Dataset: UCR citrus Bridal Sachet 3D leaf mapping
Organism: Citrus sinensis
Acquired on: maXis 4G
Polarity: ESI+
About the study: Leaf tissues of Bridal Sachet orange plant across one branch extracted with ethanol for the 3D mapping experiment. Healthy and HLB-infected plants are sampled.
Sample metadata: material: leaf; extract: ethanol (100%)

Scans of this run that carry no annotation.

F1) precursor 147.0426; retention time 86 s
strong (>30%): 147.0415
medium (5-30%): 96.9907 98.0679 112.0779 113.9584 115.0082 119.0477 128.0072 130.9854 131.9735 133.0191

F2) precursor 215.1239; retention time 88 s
strong (>30%): 215.1238
medium (5-30%): 121.0506 133.1011 154.1070 158.9875 181.0797

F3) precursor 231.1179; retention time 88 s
strong (>30%): 231.1187
medium (5-30%): 97.0253 115.0762 118.9393 124.0862 174.9883 204.9662 222.0677
weak (<5%): 187.9901 215.0318

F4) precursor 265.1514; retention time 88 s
strong (>30%): 177.0543 265.1505
medium (5-30%): 89.1048 115.0734 116.0889 117.0335 118.9192 120.0797 124.0715 132.0935 145.0259 146.0292 150.0613 158.9902 178.0561 179.0643 203.0644 225.0675 248.0278
weak (<5%): 161.0724 239.0231

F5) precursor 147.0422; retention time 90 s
strong (>30%): 119.0504 129.0910 135.0560

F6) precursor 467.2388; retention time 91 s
strong (>30%): 467.2341
medium (5-30%): 83.0459 127.0449 147.0739 160.0796 185.1153 191.0700 200.9978 205.1326 208.1056 225.0693 287.1026 304.1016 385.0043 386.0976 399.1465
weak (<5%): 159.1048 220.0958 237.0494 337.0721 381.1017 399.7901

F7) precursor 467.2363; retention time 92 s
strong (>30%): 467.2304
medium (5-30%): 85.0246 99.0455 166.0824 167.1045 177.0576 179.0060 180.9979 185.1114 218.1292 221.0146 228.9964 247.0817 251.0791 259.9986 267.1048 273.1207 315.1122 329.0634 339.1369 385.0614 465.1548

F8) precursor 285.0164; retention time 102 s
strong (>30%): 156.0096
medium (5-30%): 76.0218 89.0584 108.0520 109.0464 119.0864 126.0081 135.0814 140.0687 147.0692 150.0064 150.9644 157.0141 175.0251 177.0679 194.9879 197.0630 204.0768 250.0958 267.1873 277.9842 285.0177

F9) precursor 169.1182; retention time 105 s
strong (>30%): 169.1184
medium (5-30%): 85.0655 108.0805 109.0953 125.0554 135.0768 148.0201

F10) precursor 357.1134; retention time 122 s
strong (>30%): 341.2157 357.1091
medium (5-30%): 89.0609 103.0767 133.0859 136.0851 147.0974 165.0900 177.0537 177.1122 196.1060 205.0477 221.1340 227.0244 231.0469 271.1158 284.0956 296.0996 341.2546 342.2168 343.2067 355.0642

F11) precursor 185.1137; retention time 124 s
strong (>30%): 185.1137
medium (5-30%): 100.9491 110.0512 145.9403 150.9755 153.9561 173.1001 174.0247 181.9456

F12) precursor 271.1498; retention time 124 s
strong (>30%): 271.1472
medium (5-30%): 109.0987 128.0645 135.1130 139.0182 166.0457 173.1285 194.9712 195.0963 213.0010 213.1114 219.1197 249.0991

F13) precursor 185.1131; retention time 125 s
strong (>30%): 185.1154
medium (5-30%): 127.0642 128.9447 142.9421 163.1101 163.9358 181.9424

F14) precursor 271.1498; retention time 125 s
strong (>30%): 271.1513
medium (5-30%): 127.0379 137.0274 154.0844 190.9910 207.0601 234.9456 246.0400 247.0809 251.0833 259.0731
weak (<5%): 235.1699

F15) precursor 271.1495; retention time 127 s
strong (>30%): 271.1487
medium (5-30%): 91.0530 109.0973 146.1250 147.0795 191.0416 197.0168 229.0750 244.0311 247.0423 247.0824 252.1844 261.0929 263.1098 269.1353
weak (<5%): 128.9794 173.0083 216.0307 237.0275 237.0976 261.0279 269.0555

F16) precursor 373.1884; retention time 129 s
strong (>30%): 247.0843
medium (5-30%): 91.0530 127.0347 145.0461 172.9997 189.0438 199.0447 201.0848 214.0981 225.0565 229.0535 231.0527 248.0346 248.0712 248.0930 248.1385 263.0776 265.0919 270.1027 320.0701 373.1870
weak (<5%): 185.0624

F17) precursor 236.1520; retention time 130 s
strong (>30%): 173.0996
medium (5-30%): 172.0943 183.0653 228.2912
weak (<5%): 130.9999 158.9977 164.0959 173.0484 173.2109 200.1215 201.0610 219.0852 236.1503

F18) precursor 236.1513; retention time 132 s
strong (>30%): 173.1003
medium (5-30%): 136.0703 145.0251 145.0693 164.0960 174.0979 182.1047 201.0692 219.0847
weak (<5%): 138.0599 159.0720 172.0884 174.9244 183.0679 202.0692 203.0579 212.9502 219.0513 223.0988

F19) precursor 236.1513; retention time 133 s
strong (>30%): 173.0989
medium (5-30%): 109.0966 145.0674 164.1001 182.1053 201.0754 219.0917 236.1499
weak (<5%): 110.1068 172.0937 216.0786

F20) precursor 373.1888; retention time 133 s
strong (>30%): 247.0832
medium (5-30%): 201.0796 219.0931 229.0716 231.0820 248.0893 265.0912 288.1157 373.1880
weak (<5%): 163.0798 237.1081 301.1548

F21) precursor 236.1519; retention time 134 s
strong (>30%): 164.0957 173.1007
medium (5-30%): 103.0746 109.0998 131.0002 133.1042 136.0624 145.0705 148.1080 149.0106 163.0746 167.8523 174.1119 174.9446 183.0744 190.9200 191.0616 201.0833 201.1559 207.0463 219.0905 220.0898

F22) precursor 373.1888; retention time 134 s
strong (>30%): 229.0763 247.0835 373.1862
medium (5-30%): 109.1047 133.0839 151.0382 173.0074 177.1136 189.0437 199.1393 219.0863 229.0484 255.0191 265.0903 270.1106 292.0792 297.1934 299.0640 302.0426 311.0576 347.1359 359.0321

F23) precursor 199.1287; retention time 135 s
strong (>30%): 199.1287
medium (5-30%): 107.0911 123.0801 127.0786 154.9861 165.0824 181.1197 183.0439 195.0568

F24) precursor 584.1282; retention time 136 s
strong (>30%): 147.0641 177.0568 201.0322 283.0509 313.0644 405.0486 417.0470 429.0532 437.0860 455.0875 456.0968 489.0629 565.1562 566.1639 581.1981 584.1266
medium (5-30%): 205.0864 238.0514 307.0026 387.0245 518.6019 539.1821

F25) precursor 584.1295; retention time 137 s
strong (>30%): 157.0795 177.0529 218.9678 255.1325 273.0763 277.0976 298.0819 313.1167 335.0508 341.6736 370.1589 396.0435 405.0482 415.1024 419.0706 429.2552 453.2064 455.0922 459.0535 467.1034 565.1437 581.1837

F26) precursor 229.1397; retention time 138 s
strong (>30%): 229.1398
weak (<5%): 112.0461 168.0533

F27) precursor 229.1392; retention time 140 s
strong (>30%): 229.1391
medium (5-30%): 99.0822 115.0756 119.0782 135.0841 154.0757 168.0537 173.0129 181.1198 186.9516 191.0091 207.0833 211.1295 215.0563

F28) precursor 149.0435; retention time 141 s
strong (>30%): 149.0421
medium (5-30%): 75.0262 93.0341 133.0098 134.0062
weak (<5%): 130.0220 131.0836

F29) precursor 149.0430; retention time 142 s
strong (>30%): 149.0438
medium (5-30%): 133.0119
weak (<5%): 75.0261 91.0558 120.0791 130.0208 134.0103

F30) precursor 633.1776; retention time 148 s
strong (>30%): 633.1846
medium (5-30%): 89.0606 129.0349 143.0681 172.9787 175.1475 176.0673 223.0537 270.0363 303.1320 304.0921 309.1138 315.1243 327.0108 331.0999 332.0944 405.0483 433.1466 466.1550 521.1145 535.5757 631.1798

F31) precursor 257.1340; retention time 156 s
strong (>30%): 257.1346
medium (5-30%): 163.1017 167.0959 173.1336 176.9985

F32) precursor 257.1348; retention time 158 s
strong (>30%): 257.1349
medium (5-30%): 115.0345 159.9684 186.0781
weak (<5%): 208.0574 235.9933

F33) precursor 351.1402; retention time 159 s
strong (>30%): 247.1271 351.1396
medium (5-30%): 126.9985 149.0322 248.1232 249.1349 265.1391 266.1426 278.0824
weak (<5%): 150.1342 271.0606 290.1687 325.0909

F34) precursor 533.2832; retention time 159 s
strong (>30%): 533.2839
medium (5-30%): 89.0578 103.0442 103.0733 127.0400 131.0827 151.0645 160.0729 178.0901 191.1394 205.0546 206.0297 207.0681 228.1310 304.0883 308.1734 321.2255 351.1313 431.1528 517.3201 530.2185 531.1932

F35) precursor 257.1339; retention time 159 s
strong (>30%): 257.1340
medium (5-30%): 136.0848 140.1481 151.9596 165.0701 166.1289 182.9836 197.1049 198.1308 221.0664 239.1306 241.1779 246.0783
weak (<5%): 121.0989 155.1013 218.9911

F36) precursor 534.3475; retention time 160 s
strong (>30%): 517.3202 518.3144 534.3546
medium (5-30%): 103.0738 104.0772 133.0848 134.0881 137.1233 147.0980 160.0742 191.1214 191.1476 205.9470 207.0635 221.1367 293.1253 321.2416 341.2719 342.2290 356.0931 469.2493 531.2587

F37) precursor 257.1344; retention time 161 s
strong (>30%): 257.1350
medium (5-30%): 79.0537 95.0821 143.0753 160.0353 238.0901 239.1005 239.1673 241.1397 249.0095
weak (<5%): 255.1149

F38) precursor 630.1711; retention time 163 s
strong (>30%): 303.0871
medium (5-30%): 85.0312 129.0602 147.0611 153.0177 177.0510 286.0504 304.0884 317.0636 319.0620 331.1021 431.1321 449.1406 450.1450 465.1363 466.1349 476.1173 611.2644 627.3457 628.3536 630.1678
weak (<5%): 301.0678

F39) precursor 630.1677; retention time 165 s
strong (>30%): 303.0851 465.1366
medium (5-30%): 85.0289 129.0522 147.0590 153.0158 177.0534 178.0563 301.0677 304.0906 331.0930 345.0966 377.0423 395.0594 413.1186 431.1331 449.1438 466.1371 476.1161 627.3618 630.1687
weak (<5%): 359.0392

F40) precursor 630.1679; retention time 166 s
strong (>30%): 303.0855
medium (5-30%): 85.0287 129.0515 147.0629 153.0173 177.0528 281.0623 304.0878 331.0953 359.0434 377.0470 395.0699 449.1463 465.1415 476.1123 477.1205 483.1256 630.1727
weak (<5%): 263.0548 450.1483 611.1986

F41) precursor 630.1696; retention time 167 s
strong (>30%): 303.0843
medium (5-30%): 85.0265 129.0534 147.0639 153.0161 177.0500 301.0696 304.0894 331.0992 377.0487 395.0637 413.1255 447.1267 449.1393 450.1431 465.1416 476.1140 477.1226 611.1924 627.3537 630.1744
weak (<5%): 345.0947

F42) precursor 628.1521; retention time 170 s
strong (>30%): 165.0868 207.0613 215.0819 257.1155 258.0462 283.1572 286.0031 286.0405 301.0678 303.0773 303.9800 331.0975 341.2646 359.2814 360.2791 393.0470 427.1112 449.1383 458.6609 465.1339 609.1824 628.1537

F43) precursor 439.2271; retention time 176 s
strong (>30%): 439.2261
medium (5-30%): 93.0714 109.0262 145.0452 199.1183 204.0495 207.0307 215.1397 219.0910 228.0977 231.0533 246.0912 275.0738 287.1737 297.1231 318.0341 331.1820 333.1636 348.1040 367.1305 421.1027 437.2156

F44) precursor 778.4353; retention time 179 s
strong (>30%): 778.4297
medium (5-30%): 107.0805 129.0973 244.1054 253.0994 297.1658 298.1567 306.1900 309.1860 326.1668 334.1857 351.2238 402.9702 462.6946 480.2390 548.3075 552.6565 709.6740 725.0980 748.2853 757.3857 762.4180

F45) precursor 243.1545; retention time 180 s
strong (>30%): 243.1528
medium (5-30%): 148.0372 167.1031
weak (<5%): 155.9983 160.1164 166.0911 182.9483 189.0368 201.1886 209.1490 217.0565 220.9930 223.8037 241.1440

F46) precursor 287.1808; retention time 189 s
strong (>30%): 287.1815
medium (5-30%): 98.9724 117.0880 123.0964 132.0864 191.0204 229.0706 244.9319 282.9645 285.1643
weak (<5%): 207.1010 215.1038

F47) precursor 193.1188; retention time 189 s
strong (>30%): 193.1167
medium (5-30%): 107.0141 117.0673 135.0417 135.1145 143.0678 150.0320 152.9515 168.0549 170.0581 170.9169

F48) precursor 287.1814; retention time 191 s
strong (>30%): 287.1843
medium (5-30%): 101.0079 109.0969 115.0769 117.0319 117.0658 183.0396 193.1117 235.1765 248.8722 251.0482 265.0727 269.2086 277.1190 285.1730

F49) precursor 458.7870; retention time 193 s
strong (>30%): 89.0596 133.0839 144.0737 177.1119 457.2489
medium (5-30%): 107.0822 109.0907 145.0477 166.0869 173.1288 179.0687 192.1412 205.1306 211.1677 219.1367 221.1343 233.1102 265.1731 277.1702 352.1146 426.0287 428.2646

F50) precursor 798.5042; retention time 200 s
strong (>30%): 347.0723 798.5068
medium (5-30%): 89.0576 103.0376 103.0745 127.0372 133.0866 145.0500 163.0587 253.0661 271.0824 332.0493 333.0620 348.0828
weak (<5%): 145.0246 247.0801 307.1061 433.1282 437.1357 459.3388

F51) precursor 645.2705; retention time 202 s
strong (>30%): 645.2735
medium (5-30%): 115.0864 148.0608 151.0160 164.0688 165.0889 186.1442 205.0467 253.1951 283.1618 335.8491 383.1506 388.1382 392.1028 395.2230 427.1269 435.0938 444.1694 483.2164 484.2325 492.9911 642.2565

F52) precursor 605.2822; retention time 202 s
strong (>30%): 281.1735 301.0668 443.2227 605.2855
medium (5-30%): 99.0797 133.1017 207.0609 219.0539 242.1452 282.1833 309.2850 324.1885 342.9584 361.2011 369.1492 375.6541 407.2008 408.9358 426.2191 491.2237 508.0905 587.1946

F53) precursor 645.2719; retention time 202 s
strong (>30%): 645.2742
medium (5-30%): 85.0260 105.0163 177.0535 204.0611 213.0867 217.0457 239.0383 267.1064 281.1735 282.1774 289.0594 309.1181 436.1207 463.3382 465.3448 483.2215 492.2081 571.0934 641.3250 642.2177 643.2737

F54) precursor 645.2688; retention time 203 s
strong (>30%): 645.2731
medium (5-30%): 215.0748 482.2494 483.2204 484.2310 526.2360 642.2597 643.2548
weak (<5%): 131.0537 171.1204 181.0649 187.1307 202.9965 242.1207 279.1357 283.2027 309.0790 326.0993 331.1182 400.1939 541.2296 549.2702

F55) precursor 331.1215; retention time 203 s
strong (>30%): 149.0624 331.1244
medium (5-30%): 107.0811 109.0251 126.9673 131.0029 133.0924 158.0922 169.1548 182.9958 197.0298 207.1362 219.0513 221.1255 242.0393 247.0985 250.0793 261.9030 281.1799 303.3571 310.0807 329.1984

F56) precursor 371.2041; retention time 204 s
strong (>30%): 371.2023
medium (5-30%): 158.9952 172.1195 193.1201 196.0380 223.0524 230.1058 264.9557 280.0230 280.7806 284.1593 284.2006

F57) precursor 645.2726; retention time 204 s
strong (>30%): 645.2731
medium (5-30%): 483.2263
weak (<5%): 133.0995 161.0689 170.0747 198.0547 204.0559 224.1032 245.0393 247.0408 282.1697 283.1397 311.1020 331.1228 347.1103 365.1042 484.2267 535.1585 555.1782 631.3897 642.2051 643.2963

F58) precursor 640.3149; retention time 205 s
strong (>30%): 281.1721
medium (5-30%): 119.0448 127.0386 135.0786 147.0537 161.1308 171.1166 190.0962 207.0667 209.1235 237.1111 281.1209 282.1776 299.1818 331.0893 332.0817 452.1740 480.0572 483.2241 529.1373 637.1628 638.2692

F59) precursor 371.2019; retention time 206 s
strong (>30%): 371.1985
medium (5-30%): 160.0418 170.0906 177.0066 177.0661 204.0322 207.0671 212.1390 233.0614 238.1163 255.1102 281.1432 283.1645 297.1263 298.9359 315.1456 316.1487 324.0469 347.0724 353.2643 369.2246
weak (<5%): 270.9771

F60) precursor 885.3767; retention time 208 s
strong (>30%): 885.3795
medium (5-30%): 134.0930 146.0562 147.0600 163.0665 175.0877 185.0914 261.1181 276.0930 277.8730 286.1029 286.1508 321.1713 325.1856 330.1454 385.1688 519.2111 557.2195 690.5939 845.1631 881.3539 882.3644

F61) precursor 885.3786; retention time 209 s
strong (>30%): 157.0975 885.3777
medium (5-30%): 91.0591 119.0884 146.0552 163.0753 185.0959 217.1291 233.1255 254.1262 276.0957 307.1360 328.1520 330.1380 331.1475 383.1279 385.2517 798.3542 869.5129 870.5662 871.5249 882.1516

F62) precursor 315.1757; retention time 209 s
strong (>30%): 315.1786
medium (5-30%): 224.0652 255.1540 262.0723 313.1568
weak (<5%): 97.0646 105.0329 133.0565 147.1194 212.1344 212.9885 219.1673 228.0527 251.0517 295.1932

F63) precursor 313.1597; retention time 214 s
strong (>30%): 313.1601
medium (5-30%): 91.0536 121.0998 149.0094 160.1345 160.9205 177.0583 201.0010 202.1202 207.1391 223.0930 249.0908 250.9293 269.1621 284.0157 295.1419
